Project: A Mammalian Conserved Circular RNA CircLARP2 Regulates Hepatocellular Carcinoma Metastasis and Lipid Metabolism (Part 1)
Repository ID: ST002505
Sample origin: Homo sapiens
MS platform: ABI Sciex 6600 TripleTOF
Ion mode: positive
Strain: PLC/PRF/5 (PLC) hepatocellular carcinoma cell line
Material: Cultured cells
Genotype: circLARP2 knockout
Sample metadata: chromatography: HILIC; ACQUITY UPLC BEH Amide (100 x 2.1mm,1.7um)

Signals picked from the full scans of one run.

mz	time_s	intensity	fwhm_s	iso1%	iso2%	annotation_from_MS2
273.121	266	6.2e5	5	11	7
118.086	266	2.9e5	5	5	7
86.096	267	2.8e5	7	6	-
132.101	267	2.4e5	7	6	1
257.146	267	2.3e4	4	8	-
306.212	268	7.1e4	5	13	2
189.134	268	2.9e4	8	9	-	C7H17N4O2+
260.053	269	1.2e5	9	-	-
278.063	269	6.1e4	8	12	-
296.028	270	2.4e4	7	13	18
219.141	270	2.1e5	6	-	-
258.073	270	1.2e5	7	11	-
256.094	270	4.4e4	5	14	-
204.087	270	2.7e4	9	12	2	C8H14NO5+
218.138	271	2.0e6	5	10	-
220.118	271	1.9e5	6	12	2	pantothenic acid, C9H17NO5 [M+H]+
159.064	271	5.1e4	5	9	-
204.085	271	2.6e4	6	13	2	C8H14NO5+
138.054	271	2.2e4	6	12	-
242.099	272	3.3e4	5	15	-
244.079	272	2.2e4	11	11	2	C8H15NNaO6+
150.057	275	1.2e5	10	7	6	Methionine, C5H11NO2S [M+H]+
133.031	275	1.0e5	10	7	-
104.052	277	3.5e4	8	-	-
137.070	278	1.1e6	10	7	-
120.101	279	4.6e4	11	9	-	C5H14NO2+
162.075	283	1.9e5	5	8	1	C6H12NO4+
130.050	283	7.2e4	5	7	-
116.070	283	5.4e4	5	8	-
84.044	283	3.8e4	5	6	-
145.049	283	2.8e4	5	-	-
222.013	284	3.2e4	5	8	9
237.988	285	3.5e5	3	5	10
437.012	285	4.0e4	5	-	-
335.963	286	6.8e4	3	9	22
433.940	286	6.7e4	4	11	32
176.874	286	6.3e4	6	2	22
225.969	286	4.0e4	5	7	16
629.891	287	2.8e4	3	16	45
727.868	287	2.8e4	4	18	57
218.942	287	2.1e4	6	-	-
666.758	289	2.0e4	5	18	48
822.775	290	4.6e4	9	22	73
332.893	291	1.4e6	10	5	25
136.939	291	9.7e5	11	2	-
626.824	291	8.5e5	9	10	48
528.847	291	7.8e5	9	10	40
430.870	291	2.2e5	9	9	33
532.843	291	5.4e4	9	14	11
920.754	291	2.8e4	9	32	74
630.819	291	7.3e4	9	15	16
724.798	291	6.9e4	9	-	-
726.796	291	4.4e4	9	-	-
391.948	292	5.9e4	8	13	-
687.869	292	3.7e4	4	-	-
781.855	292	2.0e4	7	23	-
234.916	293	2.6e6	11	3	18
257.992	293	2.8e5	8	10	12
193.997	293	2.8e5	8	6	14
291.974	293	1.9e5	8	8	22
389.952	293	1.9e5	8	-	-
683.879	293	1.7e5	7	16	48
585.903	293	1.2e5	7	17	46
138.938	293	1.2e5	11	3	5
589.877	293	7.1e4	8	16	43
487.925	293	4.2e4	8	13	42
687.856	293	3.6e4	7	26	45
336.889	293	3.6e4	11	-	-
238.912	293	3.1e4	12	-	-
491.901	293	2.7e4	8	18	38
355.967	293	2.0e4	8	-	-
453.946	293	5.9e4	8	-	-
393.922	293	2.6e4	7	20	33
335.894	294	2.2e4	11	-	-
295.948	295	6.0e4	9	13	-
182.081	296	3.3e4	10	-	-	Tyrosine, C9H11NO3 [M+H]+
299.910	296	2.1e4	8	-	-
165.053	297	2.9e4	9	11	-
340.054	297	5.3e4	5	14	14
136.076	297	2.1e4	10	9	-
438.029	297	2.1e4	5	-	-
242.078	298	4.7e5	5	9	7
183.005	298	1.6e5	5	7	8
201.932	298	2.3e4	8	-	-
204.123	299	3.6e5	5	10	1	Acetylcarnitine, C9H17NO4 [M+H]+
414.895	299	3.6e4	4	10	25
610.847	299	3.0e4	3	13	44
218.943	299	1.7e5	4	4	14
316.919	299	1.3e5	3	6	21
496.898	299	3.0e4	3	-	-
512.869	299	3.0e4	5	-	-
373.974	299	2.3e4	4	-	-
594.871	299	2.3e4	3	-	-
191.981	300	6.1e4	4	-	-
480.923	300	4.0e4	3	-	-
578.902	300	2.9e4	3	-	-
382.946	300	2.6e4	3	-	-
265.111	301	1.6e5	6	13	5	C12H17N4OS+
464.951	301	6.2e4	4	12	16
122.071	301	4.6e4	6	8	-	C6H8N3+
562.927	301	4.2e4	3	-	-
144.048	301	3.0e4	6	-	-
628.954	301	2.5e4	4	20	20
519.991	301	2.2e4	3	-	-
342.027	301	2.0e4	4	-	-
284.972	302	3.2e5	4	5	6
202.968	302	1.6e5	5	5	7
546.954	302	7.8e4	3	14	16
176.009	302	7.6e4	4	7	-
300.944	302	6.0e4	4	12	26
601.997	302	4.0e4	3	-	-
120.965	302	2.8e4	5	-	-
70.065	302	2.7e4	5	-	-
395.056	302	2.4e4	4	13	-
162.049	302	2.3e4	6	-	-
530.980	302	2.5e5	4	13	9
448.978	302	1.6e5	5	8	7
340.013	302	1.2e5	4	10	-
586.022	302	9.9e4	3	13	-
612.982	302	7.7e4	5	15	11
116.070	302	5.4e4	5	6	-
504.018	302	4.9e4	4	12	-
366.975	302	4.7e4	4	10	8
668.025	302	3.4e4	4	-	-
326.054	302	3.4e4	6	11	-
226.044	302	2.8e4	5	21	-
641.062	302	2.4e4	3	-	-
750.026	302	2.2e4	4	31	22
324.041	303	4.8e5	5	9	-
160.034	303	3.1e5	5	6	-
488.045	303	1.7e5	5	16	-
625.087	303	5.6e4	4	22	-
379.081	303	5.6e4	5	14	-
694.985	303	5.4e4	6	24	15
776.987	303	3.6e4	6	19	16
858.988	303	3.5e4	6	-	-
406.041	303	3.5e4	5	-	-
543.088	303	2.4e4	4	21	-
707.091	303	2.2e4	4	-	-
570.049	304	3.3e5	4	14	8
652.051	304	1.2e5	5	20	8
734.054	304	9.3e4	5	22	-
898.059	304	6.4e4	5	29	12
816.056	304	6.0e4	6	-	-
242.037	304	3.3e4	5	11	-
980.061	304	3.1e4	5	37	16
1062.063	304	2.9e4	4	34	17
503.023	307	3.2e4	6	25	-
584.028	308	2.6e5	3	15	-
502.025	308	2.1e5	4	14	4
338.018	308	2.1e5	4	10	-
666.031	308	1.9e5	3	17	-
748.033	308	1.5e5	3	21	-
174.013	308	1.1e5	4	6	-
830.035	308	9.6e4	3	26	7
420.022	308	9.5e4	4	17	-
912.037	308	7.5e4	3	26	7
606.008	308	6.8e4	3	21	6
688.010	308	6.2e4	4	-	-
256.015	308	5.8e4	5	-	-
994.040	308	4.7e4	5	29	-
524.005	308	4.7e4	4	16	-
852.017	308	4.6e4	3	24	-
770.013	308	4.5e4	3	26	-
1076.041	308	2.8e4	4	37	-
836.527	308	2.4e4	3	59	-
195.995	308	2.3e4	3	-	-
277.999	309	6.4e4	4	-	-
934.015	309	3.0e4	4	38	11
959.529	309	2.5e4	4	18	-
877.527	309	2.5e4	4	55	-
918.527	309	2.2e4	4	59	-
1016.021	309	2.2e4	3	39	22
795.525	309	2.2e4	5	71	-
754.521	309	2.0e4	4	49	-
513.406	309	2.0e4	17	-	-
597.011	311	2.2e6	16	-	-
926.024	311	1.4e5	13	-	-
1008.030	311	1.3e5	12	-	-
845.020	311	5.7e4	15	20	-
762.019	312	2.0e5	15	24	-
720.014	313	7.1e4	11	21	-
638.008	313	2.5e4	12	16	-
1034.358	313	2.0e4	9	16	-
1048.026	313	1.0e5	9	28	3
1130.028	313	7.5e4	9	33	-
884.520	313	7.0e4	11	-	-
966.522	313	6.2e4	11	16	-
1048.528	313	5.5e4	10	18	-
1007.528	313	4.9e4	10	21	-
1130.529	313	4.4e4	11	25	-
1089.533	313	4.1e4	11	160	-
720.513	313	3.0e4	11	49	-
690.991	313	2.7e4	18	-	-
813.995	313	2.4e4	17	-	-
884.020	314	1.6e5	11	-	-
802.017	314	1.4e5	11	18	-
966.023	314	1.2e5	11	22	-
802.517	314	5.8e4	11	-	-
925.522	314	5.3e4	11	22	-
843.519	314	5.1e4	11	20	-
1089.525	314	4.1e4	13	159	-
1171.529	314	3.5e4	10	133	-
761.512	314	2.9e4	11	-	-
854.996	314	2.0e4	17	25	-
1089.028	314	2.6e5	11	-	-
1171.030	314	1.7e5	11	-	-
925.023	315	7.4e5	12	-	-
1007.025	315	6.0e5	11	-	-
187.998	315	8.5e4	23	-	-
927.022	315	3.8e4	13	-	-
843.021	315	1.4e6	13	16	-
598.014	315	2.4e5	18	26	-
1009.030	315	3.5e4	13	-	-
679.013	316	1.7e6	15	14	3
761.017	316	1.3e6	13	-	-
885.022	316	3.5e4	11	-	-
772.994	316	2.3e4	12	19	-
515.008	317	5.2e6	19	10	2
433.004	317	2.9e6	19	8	-
188.999	317	2.2e4	20	8	-
351.001	318	3.8e5	21	10	-
268.999	319	4.9e6	21	4	1
186.995	319	2.3e6	22	-	-
104.991	319	3.6e5	25	3	-
435.007	319	5.3e4	20	12	3
731.995	323	2.3e4	17	15	-
1112.987	325	4.0e4	17	29	14
649.992	325	2.9e4	17	14	-
608.989	325	2.6e4	17	12	-
866.978	325	7.5e4	11	22	6
948.982	325	6.2e4	12	31	12
1030.985	325	5.6e4	14	-	-
567.988	325	3.6e4	17	14	-
448.976	325	3.0e4	14	-	-
784.976	326	8.8e4	9	20	6
702.973	326	8.5e4	11	16	6
620.970	326	8.3e4	10	14	5
538.967	328	8.5e4	11	14	-
456.963	328	5.7e4	11	10	-
284.971	328	4.3e4	13	9	11
202.969	328	2.4e4	11	7	9
292.959	328	1.1e5	9	6	2
128.953	328	8.7e4	9	2	-
374.961	328	4.2e4	10	10	4
265.109	328	2.1e4	18	-	-
644.930	329	2.2e4	5	17	-
726.932	329	2.1e4	6	19	-
226.987	330	3.3e4	8	5	-
265.114	330	2.4e4	6	-	-
298.024	332	1.4e5	3	-	-
327.051	332	1.1e5	4	8	-
321.984	332	2.3e4	3	-	-
689.165	333	5.9e4	2	19	-
256.979	333	4.4e4	4	-	-
372.049	333	3.0e4	2	-	-
356.077	334	3.7e5	3	9	1
134.018	334	1.7e5	5	3	-
467.106	334	8.0e4	3	13	-
245.047	334	7.7e4	5	-	-
578.136	334	6.1e4	3	18	-
285.040	334	4.8e4	3	-	-
335.093	334	4.7e4	4	12	-
234.997	334	2.6e4	5	-	-
396.069	334	2.3e4	3	12	-
509.126	334	3.0e4	4	-	-
620.157	334	2.3e4	3	-	-
287.069	335	9.3e4	6	11	-
398.096	335	6.4e4	4	18	-
440.119	335	4.7e4	4	18	3
170.031	335	3.4e4	7	-	-
551.148	335	2.1e4	3	18	6
176.040	336	2.1e5	6	6	-
329.091	336	1.8e5	5	11	-
635.191	336	5.1e4	4	26	5
345.064	336	2.7e4	6	13	9
192.014	336	2.2e4	6	-	-
132.076	336	1.9e6	5	4	1	C4H10N3O2+
154.058	336	4.4e5	5	5	1
136.047	336	3.4e5	7	5	-
307.109	336	1.8e5	5	11	-
90.054	336	1.1e5	6	5	-	C3H8NO2+
482.142	336	1.1e5	4	20	-
460.159	336	3.4e4	5	16	-
788.245	336	3.2e4	4	32	7
498.115	336	2.5e4	6	20	14
651.166	336	2.2e4	4	25	11
285.126	337	1.1e5	5	11	2
438.176	337	3.6e4	5	17	-
263.145	338	6.9e4	5	12	-	C8H19N6O4+
416.195	338	3.1e4	5	14	-
128.952	340	2.1e4	4	-	-
184.094	341	5.2e4	6	9	-
323.218	342	2.7e4	3	-	-	C14H31N2O6+
162.112	343	2.1e6	5	6	1	C7H16NO3+
164.029	343	9.5e4	10	5	-
118.060	343	2.3e4	6	5	-	C3H8N3O2+
146.090	344	2.2e4	5	8	-	4-guanidinobutanoic acid, C5H11N3O2 [M+H]+
120.065	345	1.9e5	11	5	-	threonine, C4H9NO3 [M+H]+
305.067	345	7.3e4	9	14	3
74.060	346	9.6e4	12	4	-
102.054	346	7.8e4	12	8	-
446.107	346	7.4e4	11	16	4
305.071	346	5.9e4	7	-	-
146.092	346	2.6e4	5	7	-	4-guanidinobutanoic acid, C5H11N3O2 [M+H]+
335.094	346	3.2e5	5	10	2
351.068	346	1.9e5	6	10	8
144.100	347	1.2e5	5	7	-
247.057	349	6.8e4	4	6	-	C6H16O8P+
269.039	349	4.4e4	4	-	-
291.021	349	3.5e4	4	8	-
173.027	349	2.3e4	7	6	-
129.065	350	4.2e5	6	5	1	C5H9N2O2+
83.059	350	1.2e5	7	4	-	C4H7N2+
197.089	350	4.4e4	7	7	-
175.110	350	2.7e4	4	-	-
156.076	352	3.4e4	8	-	-
184.072	354	2.6e4	9	5	7
148.042	354	4.6e4	7	6	5
261.144	354	3.5e4	6	-	-
217.129	357	1.2e5	6	12	16
229.155	357	3.2e4	6	13	-	C11H21N2O3+
422.107	359	1.7e5	7	14	9
351.186	359	2.0e4	8	18	-
406.132	359	3.3e5	5	12	3
422.104	359	1.8e5	7	14	9
104.070	359	3.3e4	6	6	-
87.043	359	3.1e4	12	5	-	C4H7O2+
241.154	362	8.3e4	5	12	1	C12H21N2O3+
261.145	362	2.3e4	5	-	-
231.170	363	4.6e4	5	-	-
146.116	366	1.7e6	6	6	1
365.105	369	2.3e4	5	16	-
381.076	369	2.1e4	5	-	-
406.130	369	7.0e4	3	-	-
422.104	369	5.0e4	3	17	-
483.110	369	3.0e4	4	18	10
170.091	369	2.9e4	5	-	-
467.133	369	2.3e4	3	23	-
279.100	370	5.1e4	5	-	-
171.087	370	3.0e4	3	9	-
298.064	371	2.2e4	3	-	-
537.194	372	8.3e5	8	18	4	C16H40N2NaO12P2+
160.132	372	2.3e5	5	-	-
361.209	373	5.5e4	8	-	-
343.198	373	5.1e4	5	21	-
258.110	374	8.5e6	7	7	1
515.213	374	1.0e6	4	18	4	C16H41N2O12P2+
794.295	374	5.6e5	6	26	7
104.106	374	1.9e5	8	5	-
1051.394	374	5.3e4	4	34	-
257.312	374	4.1e4	6	-	-
772.311	374	3.8e4	3	29	7
810.267	374	3.7e4	6	35	21
665.745	374	2.4e4	6	65	-
86.095	375	2.2e4	6	-	-
553.168	375	1.0e5	8	20	11	C16H40KN2O12P2+
291.118	377	3.9e4	5	21	-
284.107	377	2.0e4	5	-	-
249.054	379	7.4e4	9	10	7	C8H13N2O5S+
271.037	379	2.2e4	6	-	-	C8H12N2NaO5S+
296.066	380	3.7e5	5	10	8	C8H20NO6P [M+K]+
221.018	380	4.0e4	6	8	-
280.092	380	1.4e6	6	7	1
467.135	381	3.0e4	5	25	-
247.128	382	3.2e4	6	12	-	C10H19N2O5+
203.052	382	3.9e5	4	6	1
198.084	382	2.9e4	7	8	-
517.128	384	4.6e4	4	16	4
178.058	384	5.4e4	5	7	-
260.027	384	3.4e4	6	6	-
124.086	384	2.9e4	29	8	-	C6H10N3+
238.045	385	1.5e5	5	6	-
170.092	385	1.0e5	15	7	1
734.103	385	9.0e4	4	16	4
971.140	385	7.1e4	4	20	6
497.064	385	4.8e4	4	12	4
987.112	385	3.3e4	4	23	13
750.075	385	3.2e4	5	20	12
254.017	385	3.1e4	4	5	-
195.002	385	2.8e4	5	-	-
216.063	386	1.1e5	4	6	2
198.052	386	2.9e4	4	8	-
405.208	387	2.4e4	5	16	-
365.105	390	6.3e4	6	13	-
381.079	390	3.2e4	6	12	-
636.083	390	5.9e4	3	21	4
361.183	393	6.1e4	5	13	3
212.052	396	3.1e4	4	9	-
190.070	396	2.5e4	4	-	-	N-acetyl-dl-glutamic acid, C7H11NO5 [M+H]+
156.076	400	6.7e5	7	5	1
148.059	400	5.7e5	5	5	1
110.070	400	4.2e5	7	5	-
130.049	400	3.7e5	5	5	1
84.043	400	2.0e5	5	4	-
102.054	400	6.4e4	5	5	-
83.060	400	2.1e4	8	-	-
198.036	402	3.1e4	5	8	-
134.044	402	2.6e4	5	6	-
255.058	402	2.4e4	4	9	-
